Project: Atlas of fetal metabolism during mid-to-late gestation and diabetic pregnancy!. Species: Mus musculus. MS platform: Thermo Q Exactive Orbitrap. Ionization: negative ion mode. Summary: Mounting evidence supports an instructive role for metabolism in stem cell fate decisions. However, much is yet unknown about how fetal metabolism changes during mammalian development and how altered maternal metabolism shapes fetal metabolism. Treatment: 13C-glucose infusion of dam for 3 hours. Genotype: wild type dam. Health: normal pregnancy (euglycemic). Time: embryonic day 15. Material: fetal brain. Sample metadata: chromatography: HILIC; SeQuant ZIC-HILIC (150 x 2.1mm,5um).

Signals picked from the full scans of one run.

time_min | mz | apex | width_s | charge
2.03 | 299.1128 | 6.1e4 | 16 | -
2.03 | 226.1076 | 5.9e4 | 31 | -
2.03 | 165.0545 | 5.7e4 | 22 | -
2.03 | 156.0653 | 5.4e4 | 55 | -
2.03 | 201.0756 | 4.5e4 | 75 | -
2.03 | 184.9509 | 4.0e4 | 22 | -
2.03 | 262.1397 | 3.9e4 | 16 | -
2.09 | 188.0916 | 2.2e5 | 35 | -
2.09 | 158.0808 | 8.3e4 | 47 | -
2.09 | 184.0602 | 7.9e4 | 88 | -
2.09 | 140.0703 | 7.4e4 | 94 | -
2.09 | 118.0495 | 5.5e4 | 82 | -
2.09 | 182.9288 | 4.4e4 | 30 | -
2.09 | 242.1026 | 2.8e4 | 66 | -
2.09 | 137.0230 | 2.7e4 | 28 | -
2.09 | 876.5194 | 2.0e4 | 41 | -
2.19 | 115.0386 | 1.2e5 | 89 | -
2.19 | 665.2995 | 9.5e4 | 19 | 1
2.19 | 178.0496 | 8.5e4 | 41 | -
2.19 | 242.0064 | 7.8e4 | 19 | -
2.19 | 126.0005 | 5.1e4 | 35 | -
2.19 | 206.0212 | 4.7e4 | 19 | -
2.19 | 182.9801 | 3.9e4 | 49 | -
2.19 | 192.1018 | 1.9e4 | 60 | -
2.19 | 94.9908 | 1.9e4 | 35 | -
2.19 | 569.2633 | 1.9e4 | 16 | -
2.24 | 91.0206 | 2.1e5 | 25 | -
2.24 | 149.0263 | 5.9e4 | 38 | -
2.24 | 171.1125 | 3.3e4 | 31 | -
2.24 | 200.0378 | 2.3e4 | 28 | -
2.24 | 342.1662 | 2.1e4 | 41 | -
2.24 | 271.0941 | 1.7e4 | 47 | -
2.24 | 270.0469 | 1.7e4 | 31 | -
2.30 | 121.0624 | 1.2e5 | 16 | -
2.30 | 120.9923 | 1.1e5 | 9 | -
2.30 | 214.9870 | 2.3e4 | 16 | -
2.30 | 206.1386 | 1.5e4 | 15 | -
2.35 | 296.0814 | 1.2e5 | 31 | 1
2.35 | 232.1181 | 4.3e4 | 53 | -
2.35 | 182.9962 | 3.9e4 | 98 | -
